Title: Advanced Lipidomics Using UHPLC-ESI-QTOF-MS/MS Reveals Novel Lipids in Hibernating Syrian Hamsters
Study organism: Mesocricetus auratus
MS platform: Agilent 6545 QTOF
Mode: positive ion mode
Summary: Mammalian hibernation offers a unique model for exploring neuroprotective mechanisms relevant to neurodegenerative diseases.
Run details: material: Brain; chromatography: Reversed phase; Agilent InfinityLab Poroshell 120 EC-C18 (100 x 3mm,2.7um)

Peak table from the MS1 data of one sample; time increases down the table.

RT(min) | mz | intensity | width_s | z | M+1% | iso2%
2.82 | 493.314 | 5.8e2 | 6 | - | - | -
2.82 | 699.371 | 4.9e2 | 6 | - | - | -
2.82 | 439.341 | 4.6e2 | 5 | - | - | -
2.82 | 880.549 | 3.5e2 | 29 | - | - | -
2.82 | 914.498 | 3.1e2 | 14 | - | - | -
2.83 | 666.434 | 1.6e3 | 6 | 1 | 52 | -
2.83 | 632.317 | 1.3e3 | 5 | - | - | -
2.83 | 409.320 | 1.2e3 | 34 | - | - | -
2.83 | 499.409 | 6.5e2 | 8 | - | - | -
2.83 | 634.408 | 3.7e2 | 12 | - | - | -
2.86 | 730.393 | 8.3e2 | 9 | - | - | -
2.86 | 624.352 | 8.1e2 | 8 | - | - | -
2.86 | 325.285 | 5.6e2 | 8 | - | - | -
2.86 | 508.303 | 5.4e2 | 5 | - | - | -
2.86 | 377.331 | 4.2e2 | 14 | - | - | -
2.86 | 462.289 | 3.9e2 | 20 | - | - | -
2.86 | 287.208 | 3.5e2 | 11 | - | - | -
2.86 | 515.406 | 2.8e2 | 20 | - | - | -
2.88 | 323.269 | 1.3e3 | 7 | - | - | -
2.88 | 442.345 | 7.3e2 | 24 | - | - | -
2.88 | 622.372 | 6.5e2 | 22 | - | - | -
2.88 | 566.343 | 6.1e2 | 5 | - | - | -
2.88 | 693.451 | 5.6e2 | 8 | - | - | -
2.88 | 564.361 | 3.4e2 | 15 | - | - | -
2.88 | 357.310 | 3.3e2 | 7 | - | - | -
2.88 | 634.372 | 3.2e2 | 10 | - | - | -
2.88 | 820.535 | 3.1e2 | 6 | - | - | -
2.90 | 483.379 | 1.7e3 | 21 | - | - | -
2.90 | 176.139 | 3.8e2 | 24 | - | - | -
2.92 | 548.295 | 1.7e3 | 5 | - | - | -
2.92 | 484.382 | 1.4e3 | 11 | - | - | -
2.92 | 570.278 | 9.2e2 | 7 | - | - | -
2.92 | 384.296 | 5.1e2 | 19 | - | - | -
2.95 | 680.448 | 1.8e3 | 5 | 1 | 41 | -
2.95 | 604.360 | 1.3e3 | 5 | - | - | -
2.95 | 410.373 | 6.7e2 | 8 | - | - | -
2.95 | 447.309 | 4.0e2 | 16 | - | - | -
2.97 | 282.279 | 1.2e3 | 5 | - | - | -
2.97 | 572.452 | 5.1e2 | 105 | - | - | -
2.97 | 130.086 | 3.3e2 | 9 | - | - | -
2.99 | 471.288 | 1.4e3 | 5 | - | - | -
2.99 | 624.386 | 1.3e3 | 5 | - | - | -
2.99 | 431.348 | 7.8e2 | 5 | - | - | -
2.99 | 506.388 | 4.3e2 | 34 | - | - | -
2.99 | 790.558 | 4.2e2 | 11 | - | - | -
2.99 | 879.541 | 3.8e2 | 11 | - | - | -
2.99 | 198.184 | 3.6e2 | 27 | - | - | -
2.99 | 792.572 | 3.3e2 | 12 | - | - | -
3.01 | 403.306 | 1.0e3 | 7 | - | - | -
3.01 | 541.450 | 4.8e2 | 28 | - | - | -
3.01 | 663.445 | 4.0e2 | 24 | - | - | -
3.01 | 507.379 | 3.1e2 | 7 | - | - | -
3.03 | 416.348 | 1.6e3 | 11 | - | - | -
3.03 | 369.312 | 8.8e2 | 12 | - | - | -
3.03 | 636.385 | 5.8e2 | 7 | - | - | -
3.03 | 506.324 | 4.8e2 | 15 | - | - | -
3.03 | 682.406 | 3.8e2 | 9 | - | - | -
3.05 | 510.355 | 1.8e3 | 5 | - | - | -
3.05 | 595.202 | 1.7e3 | 4 | - | - | -
3.05 | 638.366 | 1.0e3 | 7 | - | - | -
3.05 | 706.463 | 4.7e2 | 9 | - | - | -
3.05 | 172.115 | 4.6e2 | 26 | - | - | -
3.05 | 557.445 | 3.7e2 | 52 | - | - | -
3.05 | 431.314 | 3.3e2 | 8 | - | - | -
3.08 | 419.301 | 1.8e3 | 5 | - | - | -
3.08 | 708.488 | 7.3e2 | 13 | - | - | -
3.08 | 377.329 | 4.4e2 | 36 | - | - | -
3.08 | 558.421 | 4.4e2 | 39 | - | - | -
3.08 | 746.560 | 2.6e2 | 9 | - | - | -
3.10 | 566.345 | 1.7e3 | 5 | - | - | -
3.10 | 580.360 | 1.4e3 | 7 | - | - | -
3.10 | 461.371 | 1.2e3 | 4 | - | - | -
3.10 | 552.365 | 1.0e3 | 5 | - | - | -
3.10 | 618.375 | 1.0e3 | 5 | - | - | -
3.10 | 545.416 | 6.3e2 | 18 | - | - | -
3.10 | 821.561 | 3.7e2 | 18 | - | - | -
3.10 | 716.548 | 3.3e2 | 10 | - | - | -
3.10 | 316.234 | 3.3e2 | 24 | - | - | -
3.10 | 252.160 | 3.0e2 | 12 | - | - | -
3.12 | 595.372 | 1.6e3 | 5 | - | - | -
3.12 | 680.413 | 8.1e2 | 8 | - | - | -
3.12 | 511.396 | 7.8e2 | 17 | - | - | -
3.12 | 312.362 | 4.4e2 | 27 | - | - | -
3.12 | 650.366 | 3.4e2 | 8 | - | - | -
3.12 | 906.566 | 3.0e2 | 25 | - | - | -
3.12 | 884.527 | 2.8e2 | 14 | - | - | -
3.14 | 694.428 | 1.2e3 | 5 | - | - | -
3.14 | 461.286 | 9.3e2 | 89 | - | - | -
3.14 | 439.382 | 6.5e2 | 86 | - | - | -
3.14 | 439.343 | 5.7e2 | 10 | - | - | -
3.14 | 287.207 | 3.6e2 | 15 | - | - | -
3.17 | 308.294 | 1.1e3 | 6 | - | - | -
3.17 | 380.336 | 8.8e2 | 14 | - | - | -
3.17 | 164.128 | 6.5e2 | 67 | - | - | -
3.17 | 471.387 | 4.3e2 | 20 | - | - | -
3.17 | 904.520 | 4.0e2 | 12 | - | - | -
3.17 | 818.515 | 4.0e2 | 14 | - | - | -
3.17 | 688.517 | 3.3e2 | 20 | - | - | -
3.17 | 842.514 | 3.3e2 | 15 | - | - | -
3.17 | 226.132 | 3.1e2 | 10 | - | - | -
